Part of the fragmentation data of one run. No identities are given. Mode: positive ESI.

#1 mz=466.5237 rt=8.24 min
x = { 87.0427, 138.9044, 208.0262, 243.1684, 298.3486, 311.0472, 343.1918, 358.8143, 404.7910, 421.8345, 429.3187, 439.8416, 464.3576 };
y = { 10000, 6401, 6139, 5000, 3772, 4386, 4472, 7716, 3157, 7370, 9383, 4210, 4299 };

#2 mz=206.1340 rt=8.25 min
x = { 76.0669, 126.0903, 170.1201, 171.1215, 176.9675, 188.1246, 206.1373 };
y = { 634, 406, 490, 516, 457, 2197, 10000 };

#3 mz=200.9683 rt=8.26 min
x = { 85.0988, 117.9344, 138.9717, 141.9330, 156.9570, 157.9798, 158.9616, 160.0356, 173.9810, 177.9588, 182.9639, 183.9608 };
y = { 3868, 2226, 5469, 2969, 3203, 3125, 2500, 938, 4142, 1679, 10000, 2617 };

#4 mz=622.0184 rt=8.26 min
x = { 125.1271, 129.0892, 131.1051, 139.1540, 145.1218, 173.1185, 272.7089, 276.2057, 338.3407, 374.3335, 532.0469, 540.0190, 605.4879, 605.5878, 619.4142, 619.9178, 620.3971, 622.0225 };
y = { 974, 1046, 997, 1034, 1935, 1071, 1460, 974, 1252, 1046, 1107, 1326, 1034, 1010, 5728, 3503, 1289, 10000 };

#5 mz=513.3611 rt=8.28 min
x = { 80.9337, 81.0294, 99.0816, 115.1074, 117.0893, 159.1380, 173.1517, 175.1271, 176.1571, 206.1158, 214.1521, 231.1930, 233.1776, 289.2187, 361.9580, 387.2699, 511.3292, 513.3663 };
y = { 3396, 10000, 5977, 6235, 2915, 3765, 4133, 3357, 2620, 3174, 3062, 8340, 4170, 3101, 3101, 4648, 4060, 3357 };

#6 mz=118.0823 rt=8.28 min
x = { 117.0618, 118.0844, 118.1170 };
y = { 540, 10000, 881 };

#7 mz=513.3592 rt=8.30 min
x = { 81.0287, 101.0979, 115.1128, 117.0887, 173.1524, 185.1277, 187.1050, 193.9018, 224.0931, 231.1959, 243.1675, 293.2228, 389.2213, 405.3184, 427.3004, 429.2878, 443.2880, 510.3309 };
y = { 5928, 1945, 4783, 4714, 10000, 3296, 2815, 2014, 1991, 3867, 2494, 2151, 2494, 2380, 2700, 4165, 2334, 2014 };

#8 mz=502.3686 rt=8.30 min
x = { 115.0716, 115.1107, 117.0897, 140.0692, 168.0293, 173.1537, 174.1549, 175.1302, 176.1319, 198.0179, 233.1718, 291.2138, 349.2530, 401.8972, 465.2139, 493.3069, 499.2720, 499.4036 };
y = { 2034, 3491, 10000, 1797, 1864, 7983, 1711, 9897, 2238, 1373, 4932, 1814, 2339, 1390, 1322, 1440, 1780, 3389 };

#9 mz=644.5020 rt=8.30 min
x = { 115.0753, 125.0592, 259.1368, 261.2184, 262.2443, 319.2570, 366.3646, 373.3096, 377.3132, 399.1635, 447.3124, 524.3665, 550.7824, 640.8899, 641.4246, 641.9377, 642.4265, 644.5011 };
y = { 4207, 3972, 3411, 10000, 3972, 7432, 3364, 3271, 3738, 4207, 3738, 3645, 4253, 4861, 5376, 6260, 3364, 4253 };

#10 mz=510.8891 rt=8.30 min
x = { 81.0279, 115.0722, 115.1097, 117.0889, 161.0641, 173.1527, 175.1358, 185.1304, 231.1927, 233.1725, 301.2153, 311.2253, 330.7401, 371.2423, 387.2735, 429.2781, 445.3049, 446.9432 };
y = { 1487, 1035, 6528, 3889, 1164, 10000, 3071, 1088, 2404, 1346, 1035, 1498, 1261, 1185, 1250, 1153, 1444, 1132 };

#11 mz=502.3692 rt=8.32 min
x = { 103.0717, 115.1080, 115.1363, 117.0889, 127.1445, 131.1072, 173.1526, 175.1307, 221.1016, 229.1244, 232.1266, 233.1713, 234.1741, 241.1080, 290.2288, 291.2163, 349.2586, 500.2783 };
y = { 783, 3831, 1243, 10000, 979, 706, 664, 4792, 698, 757, 706, 3022, 749, 698, 953, 2051, 902, 698 };

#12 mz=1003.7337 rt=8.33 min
x = { 101.0912, 115.1103, 117.0864, 159.1361, 173.1532, 174.1541, 175.1342, 231.1913, 232.1978, 289.2350, 347.2422, 347.2756, 405.3083, 464.3523, 465.3362, 637.4897, 653.4049, 1000.6014 };
y = { 1238, 5483, 1389, 1182, 10000, 1786, 1672, 3223, 746, 1672, 746, 1730, 1267, 860, 1002, 841, 784, 1493 };

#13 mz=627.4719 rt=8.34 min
x = { 89.0574, 133.0831, 138.8983, 141.1604, 147.0835, 175.1352, 177.1214, 193.1184, 233.1718, 261.2189, 262.2220, 304.2642, 309.2061, 319.2610, 320.2715, 377.3397, 395.2218, 625.0855 };
y = { 584, 706, 661, 687, 693, 1720, 571, 776, 1027, 10000, 3242, 969, 931, 4705, 2452, 584, 1123, 603 };

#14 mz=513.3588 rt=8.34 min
x = { 81.0315, 115.1097, 116.1144, 173.1520, 174.1573, 175.1315, 185.1276, 214.1518, 231.1942, 249.2035, 272.1897, 286.9202, 312.2280, 347.2824, 371.1740, 427.3044, 445.2979, 510.3350 };
y = { 1885, 10000, 1693, 7397, 3105, 2983, 1973, 4556, 2932, 1501, 1902, 1605, 1466, 2251, 1519, 2164, 1431, 2776 };

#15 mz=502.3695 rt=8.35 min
x = { 87.0403, 99.0790, 115.0717, 115.1094, 117.0884, 118.0908, 173.1499, 173.1669, 175.1310, 177.1133, 190.9050, 233.1718, 249.1990, 291.2126, 420.3734, 463.7669, 499.2676, 500.4341 };
y = { 2096, 2664, 2323, 4307, 7393, 2549, 2720, 2012, 10000, 2408, 2351, 2832, 2493, 4080, 2068, 2125, 3625, 2465 };

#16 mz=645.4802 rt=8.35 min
x = { 117.0891, 135.0807, 143.1049, 177.1284, 213.1362, 228.1149, 235.1358, 247.1304, 261.2173, 283.1667, 327.1819, 398.3557, 515.3631, 610.1581, 627.4772, 634.4745, 642.4311, 645.4892 };
y = { 511, 577, 465, 470, 496, 440, 450, 415, 2216, 430, 592, 425, 450, 430, 703, 465, 718, 10000 };

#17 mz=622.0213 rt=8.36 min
x = { 117.0872, 145.0947, 181.0694, 184.8911, 199.2031, 257.2476, 284.8079, 293.7160, 316.9772, 351.9671, 367.3832, 395.2169, 414.7444, 415.9709, 559.0045, 569.4016, 619.4266, 622.0283 };
y = { 2856, 2080, 2656, 2330, 3484, 4436, 2681, 2632, 2356, 3708, 2306, 2556, 2632, 2330, 2432, 2456, 4487, 10000 };

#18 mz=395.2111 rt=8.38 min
x = { 173.1522, 184.8849, 223.0586, 228.1134, 230.8982, 236.2326, 283.1754, 303.0594, 323.2140, 338.3392, 343.3307, 393.2217, 393.2928, 393.3308, 393.3598 };
y = { 1437, 911, 1559, 1944, 1296, 1742, 405, 648, 1660, 7653, 1255, 1255, 10000, 1599, 688 };

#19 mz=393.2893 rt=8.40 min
x = { 98.9819, 149.0196, 151.0266, 167.0314, 167.1057, 208.0099, 218.8426, 223.8720, 235.0445, 272.9232, 281.1691, 375.0768 };
y = { 3646, 10000, 789, 6729, 2142, 2819, 2142, 1766, 2368, 3120, 1203, 1879 };

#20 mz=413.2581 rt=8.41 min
x = { 90.9762, 150.0384, 153.0019, 276.0447, 301.1335, 303.1303, 350.7599, 352.7910, 392.0582, 396.8202, 397.3478 };
y = { 4586, 4630, 3256, 4449, 10000, 2430, 4035, 825, 3439, 1376, 1880 };

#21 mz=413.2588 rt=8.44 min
x = { 162.9059, 224.9591, 225.2869, 226.9051, 241.1880, 248.0682, 277.0903, 280.9849, 298.1783, 301.1339, 342.1743, 362.7424, 372.6721, 396.1840 };
y = { 8456, 5465, 4639, 6601, 6912, 4021, 4539, 6394, 8356, 10000, 6290, 4332, 9592, 3713 };

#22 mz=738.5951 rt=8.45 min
x = { 138.0947, 145.1203, 157.1217, 239.2083, 249.1448, 289.1575, 289.2407, 341.9088, 404.2599, 431.2612, 596.7263, 679.4335, 735.5262, 736.0006, 736.4995, 736.5677, 736.9872, 738.5968 };
y = { 3193, 10000, 3691, 2922, 2961, 3193, 2847, 4116, 4231, 3538, 3809, 4153, 3770, 3384, 3655, 3423, 3770, 5693 };

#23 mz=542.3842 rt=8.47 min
x = { 81.0278, 115.1091, 116.1156, 118.0930, 173.1513, 174.1540, 175.1344, 214.1538, 231.1953, 243.1733, 255.1564, 279.1775, 298.3479, 347.2766, 371.2408, 429.2924, 445.3217, 485.3577 };
y = { 3626, 8665, 1574, 1685, 10000, 2257, 2195, 6696, 4007, 4038, 1558, 1558, 1574, 3959, 2195, 2210, 1924, 1860 };

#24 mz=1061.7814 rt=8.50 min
x = { 115.1088, 117.0896, 140.0655, 158.1227, 173.1160, 173.1523, 174.1537, 189.1454, 231.1921, 249.1980, 289.2323, 290.2414, 347.2781, 349.2575, 362.1367, 405.3205, 587.5413, 1061.7894 };
y = { 2080, 2463, 1019, 1061, 1869, 10000, 2834, 1582, 4639, 1072, 3970, 1625, 2600, 3132, 998, 1550, 977, 3313 };

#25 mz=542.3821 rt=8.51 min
x = { 81.0293, 115.1108, 117.0884, 157.1183, 173.1518, 176.1356, 214.1516, 228.1197, 231.1953, 232.1990, 255.1527, 289.2312, 347.2787, 348.2805, 371.2375, 387.2599, 429.2712, 488.3259 };
y = { 2281, 4786, 1989, 1096, 10000, 1082, 1824, 1147, 3021, 1017, 1693, 1329, 1874, 1053, 1504, 1082, 1278, 1002 };

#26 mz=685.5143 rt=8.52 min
x = { 108.0485, 117.0903, 127.1484, 177.1294, 233.1794, 261.2186, 262.2227, 291.2117, 304.2715, 309.2022, 313.2006, 319.2600, 350.0352, 377.3033, 413.8482, 493.3854, 511.4102, 685.5245 };
y = { 756, 1046, 1025, 629, 721, 10000, 2708, 1145, 827, 834, 699, 5645, 636, 636, 650, 1484, 636, 3435 };

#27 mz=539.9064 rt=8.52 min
x = { 81.0305, 101.0950, 115.1108, 117.0878, 173.1520, 175.1319, 231.1918, 243.1655, 282.2791, 289.2429, 347.2826, 371.2379, 387.2656, 427.2955, 429.2756, 536.6102, 537.5441, 537.6168 };
y = { 3574, 2549, 8984, 4346, 10000, 1888, 5615, 1381, 1776, 2264, 1543, 1451, 1401, 1898, 1401, 3513, 1564, 3411 };

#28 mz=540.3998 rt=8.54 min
x = { 81.0279, 115.1087, 117.0890, 173.1519, 174.1583, 175.1300, 185.1329, 214.1539, 272.1935, 289.2278, 290.2861, 311.2145, 347.2822, 348.2821, 503.3530, 537.6144, 538.5312, 538.6216 };
y = { 2930, 3479, 3418, 10000, 1819, 1550, 2783, 3149, 2747, 2393, 2405, 2112, 2917, 2502, 1624, 6396, 1477, 2893 };

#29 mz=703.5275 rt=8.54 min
x = { 110.0698, 127.1490, 177.1267, 261.2193, 262.2224, 263.2271, 349.2614, 475.2927, 488.9462, 536.3466, 579.1701, 587.5529, 604.4152, 621.3985, 635.4212, 685.5275, 701.4695, 703.5335 };
y = { 641, 502, 547, 3135, 1065, 625, 670, 513, 502, 558, 597, 502, 519, 876, 569, 1171, 541, 10000 };

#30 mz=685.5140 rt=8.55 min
x = { 152.0991, 175.1068, 228.1202, 229.1232, 233.1718, 252.1911, 261.2201, 262.2236, 317.2693, 319.2602, 320.2627, 367.2695, 377.3130, 425.7338, 515.3847, 682.5571, 682.7086, 683.4408 };
y = { 1190, 1226, 1214, 1274, 1827, 1250, 10000, 2091, 1298, 5674, 1406, 2175, 2463, 1178, 1515, 1274, 1250, 2103 };

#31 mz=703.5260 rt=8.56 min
x = { 219.1567, 221.1389, 236.8773, 261.2198, 262.2210, 301.2537, 304.1802, 320.2601, 331.1687, 456.3707, 587.5388, 595.3192, 619.9352, 621.3978, 633.4314, 699.9744, 701.5716, 703.5274 };
y = { 462, 456, 508, 2747, 567, 479, 526, 596, 526, 473, 573, 485, 748, 567, 573, 526, 742, 10000 };

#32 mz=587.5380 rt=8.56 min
x = { 115.9674, 145.1271, 205.1379, 227.2264, 233.1819, 238.8975, 256.1148, 277.9579, 285.2655, 301.2215, 371.0145, 394.4070, 469.7610, 519.0538, 543.2100, 584.5242, 585.4348, 587.5443 };
y = { 754, 703, 331, 651, 517, 620, 651, 775, 444, 930, 527, 640, 362, 568, 609, 909, 713, 10000 };

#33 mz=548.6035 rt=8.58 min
x = { 99.0416, 103.0735, 119.9550, 271.2159, 294.3203, 296.3303, 298.3419, 299.3457, 305.1345, 378.8124, 426.3464, 466.9875, 489.3053, 503.3743, 515.3829, 545.8821, 546.5908, 548.6117 };
y = { 210, 208, 155, 200, 153, 352, 1111, 258, 159, 181, 163, 193, 167, 169, 179, 171, 383, 10000 };

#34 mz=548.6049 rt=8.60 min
x = { 115.0354, 117.9570, 171.0303, 210.1762, 257.2326, 263.0379, 270.3199, 296.2579, 296.3268, 297.3083, 298.3463, 319.1009, 433.3716, 437.9798, 533.4404, 545.4609, 546.5916, 548.6121 };
y = { 189, 131, 135, 139, 157, 218, 163, 170, 244, 131, 1123, 137, 166, 152, 187, 159, 479, 10000 };

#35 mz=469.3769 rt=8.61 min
x = { 138.9072, 140.8951, 228.1173, 282.2474, 284.8171, 295.2425, 308.2214, 318.3052, 330.1176, 362.2748, 388.7606, 425.7308, 439.8246, 443.8054, 449.8392, 466.5274, 467.5380, 469.3796 };
y = { 781, 723, 518, 469, 938, 508, 566, 225, 518, 576, 889, 439, 430, 723, 547, 1680, 1494, 10000 };

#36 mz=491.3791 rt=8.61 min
x = { 83.0882, 89.0805, 98.9815, 225.1029, 249.2504, 267.2627, 268.2656, 279.8052, 350.2248, 365.2408, 381.7986, 395.9062, 406.7854, 447.2748, 452.7695, 487.8129, 488.3178, 491.3819 };
y = { 3040, 2045, 3618, 1906, 2183, 2404, 2349, 2375, 1989, 5688, 2209, 2430, 2017, 3342, 2183, 5854, 1824, 10000 };

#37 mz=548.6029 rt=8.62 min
x = { 101.0517, 140.0700, 190.9084, 257.2384, 269.0924, 295.2738, 296.3333, 298.3464, 299.3501, 305.1345, 381.0612, 505.2589, 545.4065, 545.8915, 546.3755, 546.4086, 546.5949, 548.6101 };
y = { 207, 163, 174, 167, 151, 151, 384, 1021, 193, 186, 158, 165, 247, 172, 207, 379, 533, 10000 };

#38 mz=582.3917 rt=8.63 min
x = { 99.0770, 117.0900, 147.1025, 173.1525, 190.8970, 224.9168, 231.2064, 244.1736, 319.7841, 353.3196, 383.8148, 389.2550, 447.2830, 449.4153, 496.5249, 564.6731, 579.3606, 579.9156 };
y = { 3838, 10000, 3948, 9243, 4433, 4000, 4379, 5245, 4055, 4110, 3352, 3893, 4595, 4110, 3621, 3569, 3460, 8653 };

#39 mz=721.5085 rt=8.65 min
x = { 160.0006, 162.9026, 215.1102, 219.0764, 230.1035, 234.0130, 289.1592, 297.1051, 321.0553, 337.2183, 517.4574, 570.8359, 662.5696, 718.0136, 718.5733, 719.3892, 719.4611, 721.5172 };
y = { 500, 323, 445, 404, 427, 404, 304, 495, 363, 345, 336, 359, 313, 409, 327, 359, 509, 10000 };

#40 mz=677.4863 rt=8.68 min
x = { 157.1194, 184.0691, 229.1285, 230.1150, 280.2624, 345.1833, 351.2318, 367.1856, 392.8610, 407.3304, 470.9846, 570.7073, 641.4732, 657.3839, 675.3728, 675.6501, 675.9467, 677.4958 };
y = { 283, 317, 370, 370, 274, 246, 224, 239, 292, 233, 286, 258, 439, 255, 221, 239, 239, 10000 };

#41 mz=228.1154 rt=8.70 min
x = { 136.0929, 141.9385, 169.9695, 226.0948, 228.1166 };
y = { 961, 1637, 1459, 1282, 10000 };

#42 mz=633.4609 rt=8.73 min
x = { 171.0575, 177.1603, 199.1064, 216.9113, 228.1185, 271.2084, 299.1803, 323.1801, 366.1371, 449.9438, 469.2996, 506.8766, 513.3702, 575.3928, 601.4525, 631.3586, 631.7685, 633.4678 };
y = { 318, 255, 318, 470, 519, 475, 279, 411, 372, 406, 460, 313, 343, 529, 323, 416, 470, 10000 };

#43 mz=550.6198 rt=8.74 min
x = { 175.1396, 181.1645, 293.3123, 294.3119, 296.3300, 298.3451, 299.3503, 305.1314, 310.0175, 527.9992, 533.4648, 536.9997, 537.9921, 547.4187, 548.6115, 550.6254 };
y = { 201, 289, 262, 363, 619, 1109, 610, 251, 221, 203, 206, 298, 208, 233, 10000, 9434 };

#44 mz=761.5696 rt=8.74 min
x = { 101.0571, 117.0901, 175.1300, 177.1324, 208.8798, 226.9321, 233.1732, 261.2260, 271.1591, 319.2589, 394.4047, 608.0467, 679.4315, 721.2304, 744.5638, 758.0044, 759.4935, 761.5706 };
y = { 799, 573, 761, 905, 768, 693, 1010, 829, 746, 686, 573, 603, 1417, 626, 603, 1078, 595, 10000 };

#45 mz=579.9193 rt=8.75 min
x = { 116.1148, 173.1526, 173.1966, 191.1426, 207.2068, 240.9734, 255.1555, 293.0564, 359.2577, 369.9222, 419.2801, 504.8020, 516.4465, 521.3465, 537.0132, 545.3666, 577.3926, 579.9159 };
y = { 6079, 10000, 8110, 9258, 4866, 6016, 4797, 5742, 4932, 6484, 5542, 5405, 4866, 6484, 5137, 8921, 5068, 7432 };

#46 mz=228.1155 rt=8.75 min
x = { 92.9566, 182.9550, 183.0738, 191.1340, 209.1884, 228.1170 };
y = { 862, 1229, 198, 1187, 876, 10000 };

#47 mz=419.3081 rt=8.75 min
x = { 85.1012, 86.1021, 127.1520, 149.0210, 151.0970, 161.1170, 167.0357, 190.8385, 200.1187, 216.9227, 275.1583, 293.1659, 333.7893, 336.9738, 356.1117, 357.8868, 377.8857, 417.1964 };
y = { 3325, 2421, 3831, 10000, 1543, 2074, 2847, 1809, 2500, 1729, 3005, 3669, 2766, 1888, 1117, 1516, 1437, 1782 };

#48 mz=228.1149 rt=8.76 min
x = { 116.0312, 168.1817, 182.0177, 193.2026, 200.9725, 202.2278, 223.9896, 226.2058, 226.2394 };
y = { 6078, 4958, 4160, 4318, 4160, 2320, 10000, 6718, 4080 };

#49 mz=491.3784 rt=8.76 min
x = { 98.9831, 107.9581, 123.1148, 161.1207, 191.9865, 229.8067, 267.2657, 268.2626, 317.7703, 318.7846, 324.9403, 365.2323, 377.9818, 413.3316, 475.3892, 476.3531, 489.4094, 491.3802 };
y = { 3635, 1797, 1438, 2769, 1459, 2305, 1416, 1565, 1522, 2368, 1903, 1670, 1903, 1438, 2157, 1670, 1692, 10000 };

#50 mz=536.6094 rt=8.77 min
x = { 102.0683, 206.1347, 228.1203, 244.8074, 271.3304, 274.8029, 281.2950, 282.2790, 283.2789, 289.7853, 299.3118, 320.0093, 363.7954, 381.7984, 397.7945, 471.7962, 489.8110, 536.6100 };
y = { 867, 889, 1995, 708, 744, 1019, 1495, 7036, 1077, 701, 1619, 715, 845, 968, 802, 1272, 1423, 10000 };

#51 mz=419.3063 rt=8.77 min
x = { 90.9746, 127.1472, 149.0193, 167.0117, 167.0328, 203.9753, 226.8792, 265.1476, 269.8675, 275.1642, 293.1736, 293.2127, 294.1761, 355.9574, 358.1702, 379.9682, 399.3606, 404.0379 };
y = { 1783, 8237, 10000, 1896, 2866, 1829, 1400, 1444, 948, 1083, 1287, 2145, 1332, 1919, 1715, 1061, 1648, 1241 };

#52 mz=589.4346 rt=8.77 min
x = { 98.9815, 111.0794, 129.0938, 147.1016, 173.1545, 175.0981, 175.1274, 228.1156, 278.0852, 293.2345, 362.7512, 544.1049, 544.8720, 545.4839, 551.3515, 586.9279, 587.5534, 589.4398 };
y = { 732, 667, 1010, 732, 621, 686, 528, 676, 575, 649, 593, 983, 676, 751, 742, 602, 3855, 10000 };

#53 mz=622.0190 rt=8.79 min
x = { 113.1281, 115.1059, 220.1448, 228.1213, 261.8844, 271.2592, 277.0912, 309.9475, 345.8294, 353.1407, 371.9651, 372.9357, 413.9774, 570.5389, 603.4489, 619.0727, 620.3755, 622.0268 };
y = { 1169, 1499, 1499, 3298, 1514, 1514, 1080, 1185, 1110, 989, 1080, 1124, 1199, 989, 1379, 1140, 2308, 10000 };

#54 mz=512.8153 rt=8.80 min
x = { 117.0908, 175.0127, 204.0708, 228.1197, 241.8302, 277.0818, 305.8523, 310.9877, 325.2112, 336.8002, 387.2286, 423.8846, 453.7929, 496.4002, 496.8837, 509.4961, 510.8578 };
y = { 4382, 5308, 3704, 10000, 988, 5063, 3210, 3579, 3147, 2469, 4568, 3643, 3828, 2346, 2161, 4568, 2839 };

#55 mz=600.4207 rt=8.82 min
x = { 81.0302, 101.0950, 115.1083, 117.0865, 173.1507, 175.1317, 185.1291, 213.0069, 214.1518, 229.1223, 231.1923, 233.1741, 243.1772, 272.1912, 347.2726, 445.3118, 485.3330, 487.3295 };
y = { 3459, 2705, 10000, 4150, 5093, 3921, 3333, 2810, 7842, 3396, 4927, 2432, 5029, 2642, 2998, 3962, 2306, 3479 };

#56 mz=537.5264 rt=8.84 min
x = { 281.2940, 282.2766, 283.2801, 284.2804, 299.3028, 300.3069, 318.7867, 471.7892, 537.5319 };
y = { 2423, 10000, 1816, 231, 2329, 371, 295, 352, 8706 };

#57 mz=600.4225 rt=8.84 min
x = { 81.0281, 115.1104, 116.1136, 117.0908, 173.1517, 174.1532, 175.1336, 185.1323, 214.1542, 231.1938, 233.1730, 243.1732, 311.2159, 347.2728, 371.2371, 387.2692, 429.2798, 487.3312 };
y = { 2323, 6377, 1770, 3691, 10000, 2050, 1039, 1301, 1451, 2607, 2490, 2206, 1190, 1948, 2217, 1334, 1954, 1525 };

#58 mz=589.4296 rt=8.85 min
x = { 101.0950, 115.0742, 115.1087, 117.0898, 157.1188, 166.1241, 173.1511, 175.1302, 204.1535, 231.1936, 233.1756, 289.2374, 291.2223, 349.2515, 407.2934, 523.3751, 586.7225, 589.4253 };
y = { 773, 2219, 5503, 10000, 638, 709, 6782, 7612, 586, 855, 3547, 697, 890, 1329, 703, 820, 539, 1552 };

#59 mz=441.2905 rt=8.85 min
x = { 109.0993, 125.1022, 156.9901, 205.1898, 307.0970, 314.1643, 337.2878, 363.9391, 439.1440, 441.2968 };
y = { 2844, 2605, 3354, 3323, 898, 2544, 1797, 2306, 4192, 10000 };

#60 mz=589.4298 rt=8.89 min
x = { 99.0774, 101.0945, 115.0737, 115.1097, 117.0904, 137.1101, 159.1364, 173.1529, 175.1311, 176.1308, 231.1938, 233.1725, 291.2180, 292.2200, 349.2545, 367.2682, 407.3050, 587.5472 };
y = { 865, 2517, 2360, 6348, 10000, 754, 1231, 5117, 8125, 833, 1602, 3318, 2537, 916, 750, 759, 782, 1171 };

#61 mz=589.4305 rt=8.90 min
x = { 99.0791, 115.0742, 115.1111, 116.1153, 117.0906, 118.0947, 173.1105, 173.1517, 174.1527, 175.1310, 176.1358, 231.1945, 233.1754, 291.2143, 309.2237, 349.2588, 407.3014, 587.5516 };
y = { 590, 2788, 8262, 1396, 10000, 565, 584, 6704, 673, 6582, 468, 905, 3716, 2932, 691, 1986, 1425, 923 };

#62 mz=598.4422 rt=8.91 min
x = { 81.0313, 115.1105, 117.0900, 173.1537, 175.1287, 185.1328, 214.1554, 231.1944, 243.1776, 272.1927, 272.6980, 347.2841, 371.2361, 430.2845, 485.3451, 487.3335, 545.3622, 596.8993 };
y = { 3594, 9370, 3396, 10000, 2415, 1486, 3496, 3457, 2590, 1302, 1888, 1691, 1219, 1241, 1279, 2125, 1219, 2201 };

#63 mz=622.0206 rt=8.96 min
x = { 80.9701, 81.0270, 228.1201, 237.1798, 247.8988, 269.9345, 283.2622, 289.9425, 321.2259, 331.9495, 410.2864, 425.3044, 441.9302, 481.3955, 503.3071, 539.9991, 602.4643, 619.5455 };
y = { 1487, 2174, 10000, 1945, 2219, 1968, 1555, 1465, 2539, 1807, 2448, 1510, 1991, 2448, 1533, 2472, 1670, 1921 };

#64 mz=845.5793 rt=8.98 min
x = { 229.2183, 274.0114, 278.8858, 388.8718, 416.0475, 450.7574, 463.2990, 483.7472, 495.2943, 499.8995, 520.3652, 593.4450, 645.4212, 808.0098, 814.5508, 815.5582, 841.8511, 845.5899 };
y = { 640, 490, 463, 457, 463, 463, 538, 674, 654, 470, 470, 450, 620, 811, 1008, 538, 688, 10000 };

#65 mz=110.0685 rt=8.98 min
x = { 100.9441, 108.5124, 110.0724 };
y = { 2097, 1737, 10000 };

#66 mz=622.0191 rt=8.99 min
x = { 101.0990, 115.1086, 154.0424, 174.1470, 175.1358, 228.1164, 228.9087, 233.1721, 246.0022, 287.0970, 298.3401, 306.3078, 352.0305, 369.1147, 408.3088, 453.6835, 619.5197, 622.0280 };
y = { 963, 976, 1027, 1229, 1368, 1940, 1293, 950, 1064, 1039, 1242, 1154, 1216, 1077, 1039, 963, 1115, 10000 };

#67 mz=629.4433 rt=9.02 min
x = { 81.0310, 115.1095, 116.1124, 117.0867, 173.1509, 175.1332, 185.1319, 231.1922, 233.1710, 243.1706, 272.1999, 289.2340, 301.2220, 347.2731, 371.2351, 427.2917, 601.4147, 619.4518 };
y = { 2067, 8398, 1514, 3970, 10000, 1725, 1432, 3743, 1831, 2783, 2262, 2148, 1871, 1399, 1896, 1838, 1521, 1285 };

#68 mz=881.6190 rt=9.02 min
x = { 143.1083, 163.9069, 209.1270, 261.2264, 300.0532, 487.2863, 554.3885, 620.3967, 640.9418, 717.5174, 749.5405, 766.1230, 795.5261, 809.5530, 877.7123, 878.6682, 879.6205, 881.6271 };
y = { 289, 270, 297, 278, 274, 320, 274, 266, 571, 270, 297, 293, 350, 396, 274, 517, 316, 10000 };

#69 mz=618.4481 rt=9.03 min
x = { 101.0941, 115.0725, 115.1105, 116.1141, 117.0893, 118.0923, 123.0475, 173.1502, 175.1309, 231.1921, 233.1712, 236.1948, 291.2119, 303.0169, 349.2538, 407.3012, 465.3396, 559.5185 };
y = { 1675, 1804, 5688, 1068, 10000, 1982, 882, 3542, 6309, 1076, 5010, 825, 2072, 995, 2152, 1011, 1222, 939 };

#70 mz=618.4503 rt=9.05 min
x = { 115.0743, 115.1102, 116.1103, 117.0886, 157.1201, 159.1797, 173.1515, 174.1514, 175.1313, 176.1354, 231.1941, 233.1739, 234.1745, 291.2129, 349.2585, 350.2711, 407.2985, 465.3349 };
y = { 1464, 6299, 735, 10000, 1124, 760, 7715, 1587, 8423, 766, 2174, 4885, 964, 1896, 1859, 667, 1403, 1155 };

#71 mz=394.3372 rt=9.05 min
x = { 80.9470, 98.9824, 168.0288, 214.1812, 226.1053, 228.1203, 241.2155, 246.9327, 250.1548, 252.1784, 266.8854, 277.0226, 277.0872, 322.2468, 323.2644, 333.2890, 352.3985, 392.2297 };
y = { 1873, 3747, 1570, 1114, 1873, 10000, 2000, 1443, 861, 1469, 1316, 2481, 1671, 3444, 1417, 1519, 1570, 1544 };

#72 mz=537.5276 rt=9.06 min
x = { 172.8597, 228.1179, 229.0925, 274.7944, 281.2920, 282.2789, 283.2823, 299.2983, 318.8036, 319.7946, 406.1873, 408.7879, 453.7923, 465.7811, 471.7992, 489.8116, 491.8033, 494.7999 };
y = { 1095, 1260, 1033, 1560, 1353, 10000, 2335, 1912, 1023, 2210, 1146, 2530, 1498, 960, 1157, 4751, 1218, 1136 };

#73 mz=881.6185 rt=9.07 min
x = { 117.0896, 175.1329, 198.1171, 268.0947, 365.2145, 429.2696, 639.4471, 743.0319, 787.9023, 795.5154, 797.0312, 877.6647, 877.7886, 878.6805, 879.6143, 879.6656, 880.0139, 881.6286 };
y = { 417, 405, 340, 280, 356, 328, 421, 352, 320, 417, 344, 1179, 300, 757, 369, 369, 275, 10000 };

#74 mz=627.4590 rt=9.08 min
x = { 81.0294, 97.0985, 115.1098, 117.0900, 173.1519, 185.1328, 214.1527, 231.1945, 233.1734, 243.1731, 272.1978, 272.6975, 289.2358, 347.2771, 371.2375, 429.2811, 487.3375, 561.3963 };
y = { 3801, 1196, 6748, 3796, 10000, 1556, 3147, 3313, 2391, 2206, 2269, 1249, 1888, 2362, 1869, 1678, 1152, 1498 };

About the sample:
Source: Homo sapiens
Acquired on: maXis
Preparation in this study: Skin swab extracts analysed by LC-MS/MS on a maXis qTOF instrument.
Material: skin swab extract
Title: skin swabs
Keywords: skin swabs, lesions
